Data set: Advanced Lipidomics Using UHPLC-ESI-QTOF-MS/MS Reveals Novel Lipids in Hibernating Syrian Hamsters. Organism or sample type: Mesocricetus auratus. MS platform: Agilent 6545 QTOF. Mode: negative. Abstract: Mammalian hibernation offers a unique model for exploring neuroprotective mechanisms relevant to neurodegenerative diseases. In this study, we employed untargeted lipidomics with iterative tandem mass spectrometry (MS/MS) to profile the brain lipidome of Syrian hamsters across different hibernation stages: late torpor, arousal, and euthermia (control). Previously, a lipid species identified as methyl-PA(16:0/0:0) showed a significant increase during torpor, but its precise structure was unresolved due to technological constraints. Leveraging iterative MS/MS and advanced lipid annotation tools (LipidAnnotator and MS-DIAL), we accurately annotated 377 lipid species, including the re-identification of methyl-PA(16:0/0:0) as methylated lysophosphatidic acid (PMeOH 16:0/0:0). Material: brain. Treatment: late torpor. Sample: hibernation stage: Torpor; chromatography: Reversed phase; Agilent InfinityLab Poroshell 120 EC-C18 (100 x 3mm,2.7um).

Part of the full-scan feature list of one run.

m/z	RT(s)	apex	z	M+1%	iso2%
930.685	711	2.5e3	1	55	-
1672.311	711	2.3e3	1	105	56
916.671	711	2.0e3	1	57	-
982.656	711	2.0e3	1	63	-
1621.282	711	1.6e3	-	-	-
914.686	711	1.5e3	-	-	-
1604.240	711	1.3e3	-	-	-
1578.223	711	1.3e3	-	-	-
840.599	711	1.2e3	-	-	-
1096.805	711	1.2e3	-	-	-
897.680	711	1.1e3	-	-	-
1662.249	711	1.1e3	-	-	-
1136.837	711	3.9e3	1	78	90
1122.821	711	1.3e3	-	-	-
921.648	711	1.2e3	-	-	-
223.081	711	1.1e3	-	-	-
383.173	711	1.1e3	-	-	-
944.698	711	1.0e3	-	-	-
640.584	712	2.1e3	-	-	-
878.576	712	1.9e3	-	-	-
610.576	712	1.5e3	-	-	-
1044.654	712	4.5e3	1	62	24
943.644	712	2.6e3	-	-	-
879.621	712	2.5e3	-	-	-
389.290	712	2.1e3	-	-	-
916.625	712	1.6e3	1	64	-
881.573	712	1.1e3	-	-	-
838.584	713	4.4e3	1	24	-
523.330	713	3.7e3	-	-	-
918.670	713	3.3e3	1	57	-
904.592	713	2.9e3	1	56	97
319.230	713	2.8e3	-	-	-
856.604	713	1.9e3	-	-	-
830.672	713	1.9e3	1	72	-
415.306	713	1.7e3	-	-	-
696.613	713	1.1e3	-	-	-
1025.649	713	1.0e3	-	-	-
832.642	713	3.6e3	1	56	-
1000.584	713	3.4e3	1	56	-
675.541	713	3.2e3	1	50	-
